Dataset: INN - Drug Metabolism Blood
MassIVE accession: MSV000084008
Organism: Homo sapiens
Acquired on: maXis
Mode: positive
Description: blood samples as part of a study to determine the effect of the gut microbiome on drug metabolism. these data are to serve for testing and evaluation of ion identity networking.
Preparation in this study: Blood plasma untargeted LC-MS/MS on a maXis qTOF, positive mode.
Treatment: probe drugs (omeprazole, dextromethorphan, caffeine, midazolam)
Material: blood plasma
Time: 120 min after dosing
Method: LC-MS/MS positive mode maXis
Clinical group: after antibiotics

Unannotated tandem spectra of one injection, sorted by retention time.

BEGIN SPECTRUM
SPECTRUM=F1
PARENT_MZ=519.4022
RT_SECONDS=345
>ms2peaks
> 237.150; 8
> 237.183; 3
> 239.163; 74
> 240.167; 10
> 247.164; 4
> 293.209; 6
> 303.233; 12
> 304.233; 7
> 321.241; 8
> 322.249; 4
> 377.267; 16
> 503.400; 3
> 517.391; 42
> 519.402; 100
END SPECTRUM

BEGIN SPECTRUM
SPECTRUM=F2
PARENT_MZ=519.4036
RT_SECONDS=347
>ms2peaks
> 237.149; 4
> 239.163; 100
> 240.165; 11
> 303.232; 21
> 304.235; 5
> 517.388; 8
> 519.405; 82
END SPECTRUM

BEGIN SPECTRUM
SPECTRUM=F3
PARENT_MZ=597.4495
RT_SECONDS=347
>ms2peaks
> 203.129; 8
> 279.233; 14
> 391.360; 28
> 405.374; 21
> 435.348; 30
> 559.472; 21
> 560.485; 12
> 561.486; 18
> 577.483; 35
> 578.494; 13
> 579.498; 13
> 594.485; 17
> 595.436; 62
> 597.448; 100
END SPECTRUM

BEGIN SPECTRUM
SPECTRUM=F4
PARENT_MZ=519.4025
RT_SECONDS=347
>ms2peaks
> 237.147; 4
> 239.164; 100
> 240.166; 6
> 303.229; 16
> 304.236; 4
> 505.429; 4
> 517.392; 7
> 519.404; 96
END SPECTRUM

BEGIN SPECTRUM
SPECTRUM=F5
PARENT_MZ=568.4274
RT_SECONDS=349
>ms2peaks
> 133.101; 10
> 159.117; 11
> 173.133; 11
> 185.134; 12
> 209.135; 11
> 282.282; 12
> 310.314; 14
> 338.261; 19
> 430.324; 12
> 476.365; 24
> 477.366; 12
> 565.568; 11
> 566.414; 14
> 568.428; 100
END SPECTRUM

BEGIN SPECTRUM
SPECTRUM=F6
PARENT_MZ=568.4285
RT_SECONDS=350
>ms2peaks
> 119.086; 11
> 145.101; 15
> 157.103; 17
> 187.151; 12
> 209.134; 11
> 310.312; 14
> 338.262; 22
> 430.324; 10
> 476.365; 33
> 477.373; 18
> 565.443; 13
> 565.566; 22
> 566.415; 13
> 568.428; 100
END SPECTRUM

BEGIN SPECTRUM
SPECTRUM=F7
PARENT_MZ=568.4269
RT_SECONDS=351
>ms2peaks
> 120.092; 12
> 147.116; 15
> 157.102; 21
> 171.117; 22
> 282.284; 26
> 299.311; 17
> 310.319; 15
> 327.339; 15
> 476.369; 68
> 477.367; 13
> 565.559; 16
> 566.402; 20
> 566.578; 22
> 568.430; 100
END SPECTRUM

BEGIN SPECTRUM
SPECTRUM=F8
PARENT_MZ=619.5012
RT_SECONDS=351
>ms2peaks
> 337.236; 10
> 339.253; 15
> 340.255; 3
> 540.002; 7
> 616.459; 5
> 617.473; 100
END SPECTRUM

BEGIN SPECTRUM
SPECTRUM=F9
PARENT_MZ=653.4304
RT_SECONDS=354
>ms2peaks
> 185.010; 8
> 201.046; 8
> 371.168; 11
> 372.172; 9
> 373.192; 23
> 374.191; 10
> 375.179; 10
> 391.200; 100
> 392.203; 17
> 393.197; 17
> 611.362; 7
> 617.404; 9
> 651.414; 15
> 653.428; 39
END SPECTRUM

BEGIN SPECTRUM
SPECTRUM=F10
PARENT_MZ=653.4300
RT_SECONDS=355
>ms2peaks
> 171.005; 5
> 201.042; 6
> 244.844; 5
> 259.085; 9
> 371.177; 10
> 372.185; 8
> 373.187; 34
> 375.195; 6
> 389.181; 16
> 391.199; 100
> 392.205; 32
> 393.195; 34
> 651.408; 16
> 653.430; 37
END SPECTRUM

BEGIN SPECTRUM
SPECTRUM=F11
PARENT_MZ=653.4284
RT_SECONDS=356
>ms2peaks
> 215.065; 6
> 353.153; 5
> 371.172; 9
> 373.196; 20
> 374.190; 7
> 375.186; 4
> 389.178; 9
> 391.201; 100
> 392.212; 10
> 393.196; 20
> 394.200; 4
> 395.195; 3
> 635.412; 4
> 653.424; 19
END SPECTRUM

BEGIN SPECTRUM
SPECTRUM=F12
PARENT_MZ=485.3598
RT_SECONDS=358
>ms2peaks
> 185.113; 5
> 193.054; 8
> 218.074; 9
> 228.240; 5
> 301.154; 9
> 320.880; 7
> 340.207; 9
> 365.938; 4
> 421.974; 8
> 447.389; 5
> 468.343; 5
> 482.984; 6
> 483.291; 7
> 485.360; 100
END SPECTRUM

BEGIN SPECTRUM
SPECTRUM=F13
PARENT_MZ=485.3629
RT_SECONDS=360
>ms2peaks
> 82.935; 14
> 184.891; 8
> 186.122; 9
> 208.103; 9
> 228.244; 10
> 258.078; 5
> 288.918; 5
> 313.204; 9
> 317.937; 5
> 355.263; 8
> 420.397; 6
> 446.272; 5
> 464.806; 6
> 485.359; 100
END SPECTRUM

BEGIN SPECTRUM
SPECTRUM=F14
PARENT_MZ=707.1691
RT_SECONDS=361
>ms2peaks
> 184.074; 10
> 225.059; 8
> 297.083; 4
> 357.065; 14
> 372.106; 6
> 373.097; 7
> 374.101; 4
> 429.084; 5
> 447.126; 12
> 641.486; 4
> 663.445; 7
> 704.590; 4
> 705.591; 4
> 707.167; 100
END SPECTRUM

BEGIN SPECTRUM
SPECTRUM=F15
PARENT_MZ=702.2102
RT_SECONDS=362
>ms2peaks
> 184.071; 26
> 223.065; 37
> 224.058; 19
> 285.014; 26
> 297.089; 24
> 299.063; 21
> 355.069; 100
> 356.071; 23
> 357.070; 31
> 371.101; 48
> 429.088; 54
> 445.118; 53
> 446.124; 26
> 663.451; 48
END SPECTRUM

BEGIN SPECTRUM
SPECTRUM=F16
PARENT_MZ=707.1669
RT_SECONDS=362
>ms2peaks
> 184.073; 6
> 207.140; 3
> 225.047; 4
> 297.077; 4
> 355.068; 4
> 357.073; 4
> 371.103; 5
> 373.107; 4
> 429.098; 5
> 431.090; 4
> 447.127; 6
> 705.345; 3
> 705.471; 5
> 707.171; 100
END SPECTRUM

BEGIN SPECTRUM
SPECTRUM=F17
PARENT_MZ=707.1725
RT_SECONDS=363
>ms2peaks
> 184.075; 28
> 223.063; 5
> 301.057; 7
> 357.067; 12
> 429.085; 6
> 446.122; 5
> 605.227; 6
> 643.429; 7
> 647.400; 6
> 663.499; 5
> 704.625; 6
> 705.556; 8
> 705.594; 10
> 707.167; 100
END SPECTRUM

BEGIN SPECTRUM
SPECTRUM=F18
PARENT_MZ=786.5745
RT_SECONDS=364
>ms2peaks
> 184.074; 100
> 185.079; 6
> 619.495; 7
> 782.572; 8
> 783.572; 12
> 784.572; 5
END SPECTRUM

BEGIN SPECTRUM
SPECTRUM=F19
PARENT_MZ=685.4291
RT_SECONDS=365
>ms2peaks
> 164.082; 52
> 257.098; 47
> 284.821; 65
> 379.126; 55
> 392.204; 47
> 456.367; 57
> 519.373; 58
> 549.131; 78
> 567.474; 58
> 629.336; 58
> 648.482; 58
> 665.379; 47
> 682.594; 55
> 683.415; 100
END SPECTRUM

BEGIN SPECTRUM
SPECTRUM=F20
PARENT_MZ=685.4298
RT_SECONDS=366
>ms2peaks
> 157.060; 13
> 183.105; 10
> 267.126; 10
> 279.120; 11
> 317.288; 10
> 341.313; 11
> 519.727; 15
> 547.730; 9
> 549.394; 14
> 621.449; 13
> 630.163; 10
> 633.538; 10
> 683.347; 14
> 685.436; 100
END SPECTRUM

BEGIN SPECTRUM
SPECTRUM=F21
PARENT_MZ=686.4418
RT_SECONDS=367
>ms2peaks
> 186.075; 38
> 244.079; 26
> 245.084; 30
> 259.113; 30
> 318.223; 32
> 338.743; 31
> 457.366; 39
> 531.145; 38
> 559.517; 26
> 592.360; 26
> 600.473; 33
> 669.558; 35
> 683.385; 30
> 686.445; 100
END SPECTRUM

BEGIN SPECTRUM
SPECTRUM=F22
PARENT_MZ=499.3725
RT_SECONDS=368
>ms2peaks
> 197.133; 7
> 219.005; 6
> 262.179; 7
> 271.120; 6
> 284.819; 9
> 365.349; 5
> 381.225; 5
> 412.763; 7
> 461.447; 8
> 467.356; 5
> 497.218; 10
> 497.282; 6
> 497.810; 6
> 499.375; 100
END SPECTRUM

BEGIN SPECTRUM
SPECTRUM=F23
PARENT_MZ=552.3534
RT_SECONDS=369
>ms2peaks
> 165.020; 5
> 203.032; 4
> 217.082; 3
> 230.196; 3
> 237.192; 3
> 285.134; 4
> 295.229; 3
> 342.771; 3
> 380.977; 4
> 473.432; 3
> 487.453; 5
> 529.347; 5
> 535.439; 5
> 550.628; 100
END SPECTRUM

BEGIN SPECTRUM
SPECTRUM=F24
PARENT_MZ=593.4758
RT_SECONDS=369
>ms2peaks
> 195.068; 12
> 271.134; 16
> 310.308; 38
> 315.187; 15
> 319.225; 15
> 321.246; 24
> 337.236; 13
> 338.239; 15
> 532.476; 13
> 541.493; 12
> 549.354; 13
> 560.337; 14
> 591.461; 66
> 593.475; 100
END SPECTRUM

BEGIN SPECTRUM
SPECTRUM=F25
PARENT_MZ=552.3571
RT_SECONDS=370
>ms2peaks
> 110.108; 7
> 111.118; 7
> 187.153; 7
> 189.025; 7
> 263.235; 6
> 287.112; 6
> 327.163; 8
> 451.387; 6
> 499.450; 8
> 517.455; 7
> 518.473; 10
> 550.494; 7
> 550.562; 7
> 550.630; 100
END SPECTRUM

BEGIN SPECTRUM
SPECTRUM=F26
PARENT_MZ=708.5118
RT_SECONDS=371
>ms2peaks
> 184.074; 23
> 368.757; 11
> 439.211; 13
> 495.266; 30
> 496.263; 21
> 533.697; 11
> 551.335; 28
> 552.328; 13
> 607.392; 29
> 608.397; 27
> 663.446; 100
> 664.466; 44
> 705.617; 11
> 708.520; 33
END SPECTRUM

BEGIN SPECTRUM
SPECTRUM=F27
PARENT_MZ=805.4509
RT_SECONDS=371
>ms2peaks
> 146.981; 10
> 184.074; 100
> 299.143; 13
> 603.533; 5
> 621.499; 8
> 622.487; 5
> 625.514; 6
> 627.524; 4
> 745.487; 9
> 746.484; 3
> 747.472; 4
> 749.507; 9
> 750.496; 5
> 787.447; 6
END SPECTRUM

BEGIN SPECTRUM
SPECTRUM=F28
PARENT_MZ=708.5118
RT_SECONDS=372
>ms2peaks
> 161.137; 11
> 235.922; 15
> 284.812; 11
> 287.851; 12
> 495.269; 44
> 496.278; 11
> 551.328; 47
> 552.331; 21
> 607.393; 31
> 608.392; 30
> 663.452; 100
> 664.456; 71
> 665.455; 17
> 708.509; 54
END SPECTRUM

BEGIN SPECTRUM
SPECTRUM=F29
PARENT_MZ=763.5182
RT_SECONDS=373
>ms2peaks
> 101.071; 10
> 184.075; 100
> 185.077; 7
> 760.583; 32
> 761.586; 20
END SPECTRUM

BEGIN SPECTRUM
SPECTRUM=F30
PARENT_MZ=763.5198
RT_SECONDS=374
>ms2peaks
> 101.072; 14
> 184.074; 100
> 185.077; 5
> 760.582; 38
> 761.589; 22
END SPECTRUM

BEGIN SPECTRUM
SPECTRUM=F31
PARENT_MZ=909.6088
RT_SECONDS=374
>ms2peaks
> 104.107; 9
> 135.117; 7
> 247.167; 100
> 248.165; 14
> 249.158; 7
> 296.260; 8
> 305.979; 24
> 306.987; 11
> 325.221; 8
> 347.005; 10
> 416.826; 9
> 686.451; 8
> 740.078; 7
> 745.065; 7
END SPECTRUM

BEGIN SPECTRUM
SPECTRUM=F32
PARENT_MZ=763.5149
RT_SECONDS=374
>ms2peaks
> 101.071; 11
> 184.075; 100
> 185.077; 4
> 760.583; 41
> 761.588; 20
END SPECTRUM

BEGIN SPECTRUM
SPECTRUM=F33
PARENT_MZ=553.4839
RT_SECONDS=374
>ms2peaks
> 81.070; 6
> 211.139; 5
> 227.092; 7
> 287.222; 6
> 288.152; 8
> 291.271; 6
> 298.358; 10
> 386.314; 6
> 489.472; 11
> 499.446; 6
> 519.470; 9
> 550.629; 100
> 551.518; 8
> 551.631; 44
END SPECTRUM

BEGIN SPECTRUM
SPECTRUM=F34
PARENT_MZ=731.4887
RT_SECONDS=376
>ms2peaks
> 184.073; 53
> 280.126; 8
> 336.030; 8
> 339.295; 9
> 378.991; 8
> 435.871; 8
> 571.503; 8
> 599.418; 8
> 685.438; 13
> 686.441; 100
> 687.441; 93
> 688.425; 14
> 697.395; 10
> 729.530; 11
END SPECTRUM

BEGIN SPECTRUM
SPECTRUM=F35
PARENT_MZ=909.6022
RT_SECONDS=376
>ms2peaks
> 124.088; 28
> 185.079; 9
> 217.082; 12
> 242.849; 8
> 247.170; 100
> 305.980; 43
> 413.752; 10
> 423.945; 11
> 433.804; 9
> 478.841; 11
> 685.440; 20
> 686.438; 10
> 738.370; 10
> 746.368; 9
END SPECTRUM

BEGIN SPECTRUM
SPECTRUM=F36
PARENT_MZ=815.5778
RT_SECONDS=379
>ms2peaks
> 164.007; 4
> 184.075; 100
> 185.077; 9
> 264.276; 4
> 486.709; 4
> 644.787; 3
> 688.503; 3
> 689.218; 3
> 811.617; 10
> 812.534; 4
> 812.616; 37
> 813.616; 33
> 813.697; 7
> 813.810; 3
END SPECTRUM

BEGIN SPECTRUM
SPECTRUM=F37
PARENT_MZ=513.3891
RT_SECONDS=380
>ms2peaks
> 80.951; 14
> 126.100; 12
> 153.054; 17
> 155.029; 9
> 158.987; 10
> 216.922; 13
> 284.815; 11
> 289.142; 10
> 309.171; 11
> 335.108; 10
> 371.146; 10
> 453.791; 12
> 497.238; 9
> 513.387; 100
END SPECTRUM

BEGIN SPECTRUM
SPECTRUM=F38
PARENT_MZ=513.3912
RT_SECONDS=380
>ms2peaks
> 80.949; 7
> 177.159; 8
> 185.112; 10
> 210.110; 7
> 217.188; 10
> 242.847; 10
> 342.771; 11
> 350.911; 7
> 361.948; 9
> 380.818; 8
> 399.173; 11
> 467.866; 10
> 472.336; 9
> 513.390; 100
END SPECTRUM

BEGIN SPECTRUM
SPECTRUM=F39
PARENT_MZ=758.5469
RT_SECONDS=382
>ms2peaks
> 184.074; 100
> 185.077; 5
END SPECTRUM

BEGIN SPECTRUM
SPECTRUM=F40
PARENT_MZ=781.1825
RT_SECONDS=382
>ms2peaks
> 86.095; 3
> 124.088; 5
> 184.075; 100
> 356.071; 4
> 387.288; 3
> 599.489; 4
> 723.501; 5
> 781.187; 33
END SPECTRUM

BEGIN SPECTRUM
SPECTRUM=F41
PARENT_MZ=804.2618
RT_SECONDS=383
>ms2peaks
> 146.983; 48
> 184.074; 100
> 284.828; 9
> 483.262; 10
> 619.436; 10
> 622.494; 14
> 625.528; 13
> 626.520; 13
> 635.308; 13
> 687.430; 11
> 745.480; 18
> 749.510; 22
> 801.567; 15
> 802.607; 12
END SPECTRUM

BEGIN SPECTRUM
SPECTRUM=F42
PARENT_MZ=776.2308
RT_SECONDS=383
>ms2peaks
> 184.075; 59
> 223.065; 36
> 267.005; 16
> 281.055; 18
> 285.011; 16
> 299.062; 43
> 355.068; 100
> 371.103; 59
> 372.108; 30
> 429.083; 28
> 445.123; 36
> 577.510; 15
> 774.541; 23
> 776.234; 20
END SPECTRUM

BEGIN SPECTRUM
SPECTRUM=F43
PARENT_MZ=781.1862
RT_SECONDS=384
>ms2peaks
> 146.982; 4
> 184.074; 100
> 186.077; 4
> 356.070; 6
> 357.068; 4
> 361.274; 4
> 372.105; 5
> 373.093; 5
> 392.297; 4
> 446.119; 4
> 599.497; 5
> 723.497; 6
> 724.500; 7
> 781.189; 62
END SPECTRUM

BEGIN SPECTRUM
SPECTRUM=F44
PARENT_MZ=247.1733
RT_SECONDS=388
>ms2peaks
> 124.088; 100
> 125.090; 17
> 126.092; 4
> 148.087; 15
> 206.143; 3
> 228.196; 3
> 247.174; 8
END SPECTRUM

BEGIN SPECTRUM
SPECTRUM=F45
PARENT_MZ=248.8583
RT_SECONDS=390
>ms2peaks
> 80.946; 19
> 97.026; 4
> 124.087; 100
> 125.086; 14
> 148.086; 12
> 165.108; 6
> 190.125; 8
> 224.857; 6
> 247.172; 17
END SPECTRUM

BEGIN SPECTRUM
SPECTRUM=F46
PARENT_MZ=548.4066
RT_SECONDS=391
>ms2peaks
> 105.067; 67
> 107.967; 63
> 123.116; 65
> 152.126; 75
> 158.964; 98
> 181.103; 71
> 236.141; 87
> 244.967; 85
> 251.182; 79
> 386.746; 81
> 426.284; 100
> 456.342; 81
> 468.348; 85
> 545.396; 79
END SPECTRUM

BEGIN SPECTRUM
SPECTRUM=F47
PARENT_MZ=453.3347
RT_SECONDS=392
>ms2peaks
> 80.945; 6
> 164.922; 6
> 174.989; 6
> 187.038; 95
> 188.037; 9
> 217.905; 8
> 240.271; 6
> 242.851; 8
> 284.914; 6
> 313.063; 6
> 334.973; 9
> 437.421; 7
> 451.250; 6
> 453.337; 100
END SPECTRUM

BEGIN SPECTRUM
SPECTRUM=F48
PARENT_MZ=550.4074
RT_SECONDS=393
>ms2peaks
> 119.085; 71
> 143.087; 40
> 145.107; 74
> 169.107; 43
> 173.141; 41
> 183.117; 43
> 198.143; 43
> 216.928; 100
> 239.163; 47
> 346.246; 41
> 460.663; 43
> 488.415; 50
> 547.469; 85
> 548.550; 43
END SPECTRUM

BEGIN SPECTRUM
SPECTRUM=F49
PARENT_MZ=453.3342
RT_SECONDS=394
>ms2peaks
> 127.149; 13
> 186.956; 8
> 187.038; 82
> 187.138; 9
> 188.036; 7
> 194.939; 12
> 205.122; 10
> 237.930; 7
> 247.243; 9
> 259.986; 9
> 261.891; 7
> 270.867; 9
> 388.795; 14
> 453.335; 100
END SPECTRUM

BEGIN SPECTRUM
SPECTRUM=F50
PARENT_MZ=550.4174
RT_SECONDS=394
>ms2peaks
> 135.078; 79
> 145.101; 63
> 147.117; 65
> 161.130; 60
> 173.134; 63
> 175.150; 100
> 198.113; 60
> 213.165; 63
> 238.177; 84
> 249.037; 73
> 296.227; 71
> 403.301; 76
> 458.350; 73
> 460.276; 85
END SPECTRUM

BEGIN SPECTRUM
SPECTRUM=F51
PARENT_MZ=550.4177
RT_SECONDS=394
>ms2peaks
> 119.086; 24
> 121.102; 78
> 134.103; 44
> 145.104; 37
> 159.115; 43
> 185.137; 29
> 209.134; 39
> 216.927; 21
> 241.208; 28
> 349.317; 22
> 458.355; 41
> 547.423; 24
> 548.477; 37
> 550.418; 100
END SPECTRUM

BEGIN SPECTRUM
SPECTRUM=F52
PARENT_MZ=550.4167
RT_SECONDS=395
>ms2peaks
> 83.049; 11
> 107.085; 14
> 121.101; 16
> 131.086; 11
> 133.102; 12
> 143.086; 16
> 157.103; 12
> 161.096; 12
> 173.132; 42
> 185.131; 11
> 209.135; 16
> 458.355; 31
> 459.356; 23
> 550.417; 100
END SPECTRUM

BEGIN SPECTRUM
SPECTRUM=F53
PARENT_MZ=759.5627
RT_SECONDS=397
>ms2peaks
> 184.074; 100
> 185.083; 3
> 759.574; 9
END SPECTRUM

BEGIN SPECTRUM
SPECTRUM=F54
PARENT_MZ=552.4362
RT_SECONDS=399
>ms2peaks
> 119.086; 9
> 149.094; 6
> 157.101; 7
> 169.103; 6
> 173.131; 7
> 175.150; 6
> 184.889; 5
> 241.194; 8
> 265.197; 7
> 458.355; 10
> 460.371; 9
> 550.416; 26
> 550.630; 100
> 552.433; 8
END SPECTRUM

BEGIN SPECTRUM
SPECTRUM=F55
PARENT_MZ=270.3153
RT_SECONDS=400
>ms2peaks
> 186.217; 75
> 189.114; 79
> 193.197; 100
END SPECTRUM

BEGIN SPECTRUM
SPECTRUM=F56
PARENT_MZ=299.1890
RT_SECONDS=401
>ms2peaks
> 80.948; 9
> 90.978; 9
> 185.888; 12
> 213.043; 8
> 218.115; 11
> 284.691; 9
> 299.185; 100
END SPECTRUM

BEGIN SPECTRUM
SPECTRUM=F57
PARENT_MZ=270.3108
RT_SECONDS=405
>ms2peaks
> 112.118; 100
> 158.193; 77
> 230.138; 77
> 252.237; 53
> 254.246; 87
END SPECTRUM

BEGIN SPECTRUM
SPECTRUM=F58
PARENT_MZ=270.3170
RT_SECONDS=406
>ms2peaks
> 168.980; 7
> 186.223; 11
> 205.083; 5
> 232.128; 6
> 237.155; 4
> 270.320; 100
END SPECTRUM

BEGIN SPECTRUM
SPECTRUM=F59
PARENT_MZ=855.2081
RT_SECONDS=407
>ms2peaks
> 223.071; 12
> 282.050; 11
> 355.071; 36
> 356.068; 9
> 357.068; 10
> 371.102; 19
> 372.109; 9
> 373.094; 7
> 422.876; 8
> 429.081; 10
> 432.096; 9
> 447.122; 14
> 599.340; 10
> 855.211; 100
END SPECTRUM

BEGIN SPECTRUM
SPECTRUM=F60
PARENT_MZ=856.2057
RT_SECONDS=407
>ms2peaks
> 206.896; 12
> 276.935; 10
> 298.071; 16
> 355.071; 25
> 356.073; 15
> 357.070; 37
> 373.098; 13
> 429.074; 10
> 431.084; 10
> 445.120; 13
> 547.002; 11
> 727.305; 12
> 854.622; 11
> 856.203; 100
END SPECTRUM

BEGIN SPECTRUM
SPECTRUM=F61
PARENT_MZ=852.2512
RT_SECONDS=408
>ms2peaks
> 267.012; 39
> 297.087; 31
> 299.063; 34
> 355.064; 93
> 371.102; 100
> 372.101; 28
> 431.083; 38
> 445.122; 95
> 446.122; 31
> 447.116; 28
> 504.115; 28
> 783.567; 36
> 847.617; 27
> 850.542; 47
END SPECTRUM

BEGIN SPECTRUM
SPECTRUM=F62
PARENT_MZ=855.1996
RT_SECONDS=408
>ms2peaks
> 158.967; 11
> 175.036; 10
> 209.029; 10
> 297.085; 11
> 301.061; 13
> 356.074; 16
> 371.102; 12
> 372.102; 12
> 431.098; 15
> 446.122; 11
> 616.573; 11
> 783.574; 17
> 851.564; 19
> 855.205; 100
END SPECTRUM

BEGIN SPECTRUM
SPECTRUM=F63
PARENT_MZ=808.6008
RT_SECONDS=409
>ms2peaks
> 146.982; 13
> 184.073; 100
> 207.954; 8
> 601.567; 9
> 603.529; 9
> 621.487; 10
> 625.516; 18
> 626.534; 11
> 627.527; 8
> 639.445; 8
> 747.503; 13
> 749.511; 16
> 805.433; 14
> 805.563; 17
END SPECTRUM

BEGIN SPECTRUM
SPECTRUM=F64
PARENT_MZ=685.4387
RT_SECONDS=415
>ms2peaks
> 80.947; 11
> 226.955; 16
> 240.968; 9
> 290.834; 8
> 308.822; 7
> 310.842; 10
> 342.777; 7
> 351.180; 7
> 407.370; 7
> 429.228; 7
> 606.324; 6
> 683.328; 6
> 683.515; 6
> 685.436; 100
END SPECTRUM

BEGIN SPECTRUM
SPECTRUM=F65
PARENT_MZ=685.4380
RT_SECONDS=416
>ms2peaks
> 80.947; 5
> 148.933; 6
> 177.119; 7
> 321.062; 7
> 341.175; 6
> 351.176; 7
> 411.293; 5
> 413.254; 6
> 430.290; 5
> 450.825; 5
> 516.929; 6
> 683.426; 14
> 683.543; 7
> 685.435; 100
END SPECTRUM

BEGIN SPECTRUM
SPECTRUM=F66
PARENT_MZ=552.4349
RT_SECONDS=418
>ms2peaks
> 82.947; 4
> 132.091; 4
> 145.100; 5
> 175.114; 4
> 210.137; 4
> 233.135; 4
> 243.211; 3
> 461.381; 5
> 472.955; 3
> 492.296; 3
> 532.334; 4
> 549.569; 3
> 550.629; 100
> 552.439; 14
END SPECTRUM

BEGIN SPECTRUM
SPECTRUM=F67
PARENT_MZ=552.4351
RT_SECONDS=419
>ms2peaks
> 133.105; 5
> 142.943; 5
> 189.125; 3
> 190.901; 4
> 195.119; 3
> 209.134; 4
> 223.149; 4
> 226.224; 5
> 237.164; 4
> 460.369; 7
> 550.627; 100
END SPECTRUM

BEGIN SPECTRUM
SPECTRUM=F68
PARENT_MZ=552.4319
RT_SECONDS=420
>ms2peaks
> 81.071; 4
> 145.101; 4
> 195.101; 3
> 207.114; 5
> 228.887; 4
> 289.197; 3
> 322.265; 5
> 404.318; 3
> 460.363; 10
> 461.379; 6
> 550.406; 3
> 550.627; 100
> 552.432; 14
END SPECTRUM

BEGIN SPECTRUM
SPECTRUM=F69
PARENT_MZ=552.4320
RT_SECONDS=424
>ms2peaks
> 93.071; 8
> 121.096; 8
> 147.116; 9
> 175.150; 11
> 183.118; 13
> 187.150; 12
> 189.166; 12
> 216.925; 11
> 263.177; 9
> 267.210; 7
> 460.368; 82
> 461.374; 24
> 550.628; 100
> 552.432; 68
END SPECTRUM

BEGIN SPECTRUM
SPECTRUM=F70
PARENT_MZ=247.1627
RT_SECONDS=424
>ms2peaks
> 80.948; 12
> 124.087; 100
> 125.090; 11
> 148.084; 4
> 206.137; 10
END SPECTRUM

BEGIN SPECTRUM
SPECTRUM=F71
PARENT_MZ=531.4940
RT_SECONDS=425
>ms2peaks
> 80.947; 10
> 113.060; 10
> 131.084; 7
> 138.913; 8
> 191.904; 9
> 206.900; 7
> 226.951; 12
> 263.788; 6
> 280.892; 6
> 286.107; 6
> 291.146; 6
> 310.927; 7
> 482.810; 6
> 531.487; 100
END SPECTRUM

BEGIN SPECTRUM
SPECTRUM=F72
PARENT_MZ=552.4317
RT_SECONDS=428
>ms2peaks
> 119.086; 5
> 121.103; 4
> 145.110; 5
> 185.130; 5
> 187.156; 5
> 197.133; 5
> 199.149; 4
> 210.143; 6
> 211.149; 4
> 216.923; 8
> 257.220; 5
> 460.373; 17
> 461.371; 5
> 550.633; 100
END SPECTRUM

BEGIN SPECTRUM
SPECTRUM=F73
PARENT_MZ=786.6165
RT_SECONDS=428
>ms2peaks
> 125.000; 10
> 184.075; 100
> 185.074; 9
> 264.851; 5
> 493.034; 6
> 512.006; 5
> 608.397; 6
> 723.479; 6
> 723.506; 7
> 782.564; 11
> 782.617; 4
> 783.585; 13
> 784.576; 13
> 785.034; 7
END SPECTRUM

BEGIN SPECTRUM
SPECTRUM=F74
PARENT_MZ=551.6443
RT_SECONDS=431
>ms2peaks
> 80.949; 49
> 133.100; 48
> 137.090; 53
> 142.942; 89
> 173.133; 69
> 209.132; 100
> 253.146; 46
> 255.990; 56
> 266.196; 48
> 298.348; 48
> 358.254; 44
> 460.361; 84
> 511.299; 48
> 549.759; 52
END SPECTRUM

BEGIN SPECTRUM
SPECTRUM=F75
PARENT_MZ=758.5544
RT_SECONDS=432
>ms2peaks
> 80.946; 11
> 101.071; 10
> 132.988; 17
> 158.968; 7
> 184.076; 100
> 185.076; 17
> 256.823; 15
> 311.265; 9
> 392.890; 8
> 402.929; 8
> 420.808; 17
> 648.572; 8
> 756.479; 8
> 756.544; 13
END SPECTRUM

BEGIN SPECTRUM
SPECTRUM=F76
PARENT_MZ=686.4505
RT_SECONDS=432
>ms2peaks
> 180.961; 12
> 213.945; 12
> 274.867; 13
> 298.037; 12
> 321.882; 12
> 323.266; 16
> 336.709; 12
> 348.897; 13
> 412.745; 16
> 485.697; 12
> 521.364; 15
> 561.359; 14
> 682.123; 11
> 686.442; 100
END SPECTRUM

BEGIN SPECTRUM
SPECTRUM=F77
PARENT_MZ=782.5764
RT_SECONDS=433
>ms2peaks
> 121.106; 8
> 184.074; 100
> 185.080; 12
> 195.976; 10
> 236.989; 10
> 332.070; 8
> 352.799; 10
> 424.862; 9
> 443.932; 8
> 610.933; 10
> 647.559; 10
> 723.505; 10
> 780.540; 44
> 782.573; 27
END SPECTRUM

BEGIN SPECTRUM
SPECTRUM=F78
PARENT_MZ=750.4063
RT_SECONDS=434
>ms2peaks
> 177.113; 15
> 206.891; 15
> 274.878; 10
> 348.948; 10
> 361.272; 14
> 386.756; 10
> 386.886; 13
> 475.851; 11
> 691.517; 10
> 695.339; 11
> 709.375; 100
> 710.376; 20
> 711.373; 53
> 712.384; 25
END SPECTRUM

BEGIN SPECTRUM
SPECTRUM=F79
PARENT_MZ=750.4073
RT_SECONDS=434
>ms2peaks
> 178.983; 11
> 184.077; 12
> 208.081; 10
> 251.098; 12
> 255.985; 9
> 342.795; 9
> 381.312; 10
> 534.909; 10
> 660.805; 10
> 693.345; 11
> 709.374; 100
> 710.377; 46
> 711.378; 37
> 712.379; 31
END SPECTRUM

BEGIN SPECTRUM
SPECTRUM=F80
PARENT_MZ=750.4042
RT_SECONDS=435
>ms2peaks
> 206.114; 5
> 258.892; 9
> 447.145; 5
> 492.094; 6
> 526.108; 5
> 550.096; 6
> 562.720; 7
> 631.430; 6
> 685.983; 5
> 709.383; 100
> 710.379; 51
> 711.381; 58
> 712.388; 20
> 747.234; 6
END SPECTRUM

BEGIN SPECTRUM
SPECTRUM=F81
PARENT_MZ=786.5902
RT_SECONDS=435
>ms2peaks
> 158.966; 6
> 184.074; 100
> 216.922; 8
> 226.953; 8
> 259.066; 6
> 286.849; 6
> 412.226; 6
> 448.741; 6
> 599.513; 6
> 647.559; 14
> 648.564; 9
> 782.569; 11
> 783.570; 20
> 784.546; 7
END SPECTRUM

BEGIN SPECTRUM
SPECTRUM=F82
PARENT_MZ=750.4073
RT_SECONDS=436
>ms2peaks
> 129.987; 4
> 170.033; 4
> 190.907; 5
> 216.937; 5
> 248.861; 4
> 272.975; 4
> 451.717; 5
> 473.175; 5
> 690.011; 4
> 693.349; 9
> 709.380; 100
> 710.380; 52
> 711.380; 50
> 712.381; 21
END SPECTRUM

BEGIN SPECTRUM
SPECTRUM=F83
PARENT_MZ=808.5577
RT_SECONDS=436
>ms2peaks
> 184.008; 18
> 184.051; 11
> 184.075; 100
> 276.887; 16
> 390.748; 12
> 430.780; 14
> 476.716; 11
> 603.536; 11
> 617.037; 11
> 625.514; 13
> 749.511; 58
> 750.511; 24
> 804.555; 11
> 806.570; 11
END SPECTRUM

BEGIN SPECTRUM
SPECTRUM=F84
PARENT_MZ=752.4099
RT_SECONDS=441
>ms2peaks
> 184.072; 6
> 316.113; 4
> 387.206; 5
> 409.230; 4
> 585.926; 4
> 655.306; 4
> 693.346; 22
> 695.345; 11
> 709.379; 100
> 710.384; 43
> 711.384; 65
> 712.388; 20
> 713.389; 4
> 750.409; 4
END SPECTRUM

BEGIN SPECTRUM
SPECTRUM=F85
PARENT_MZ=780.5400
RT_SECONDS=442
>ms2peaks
> 86.095; 18
> 146.985; 33
> 184.075; 100
> 206.897; 9
> 216.927; 8
> 274.885; 11
> 314.851; 8
> 551.850; 10
> 597.486; 17
> 598.531; 8
> 599.484; 8
> 650.461; 9
> 778.586; 14
> 780.544; 68
END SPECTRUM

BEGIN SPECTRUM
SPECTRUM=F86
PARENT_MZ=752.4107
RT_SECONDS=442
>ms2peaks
> 184.076; 5
> 195.024; 5
> 331.149; 7
> 471.154; 9
> 489.200; 4
> 505.198; 6
> 693.355; 14
> 694.348; 7
> 695.353; 14
> 709.381; 100
> 710.385; 36
> 711.378; 47
> 712.380; 22
> 713.384; 6
END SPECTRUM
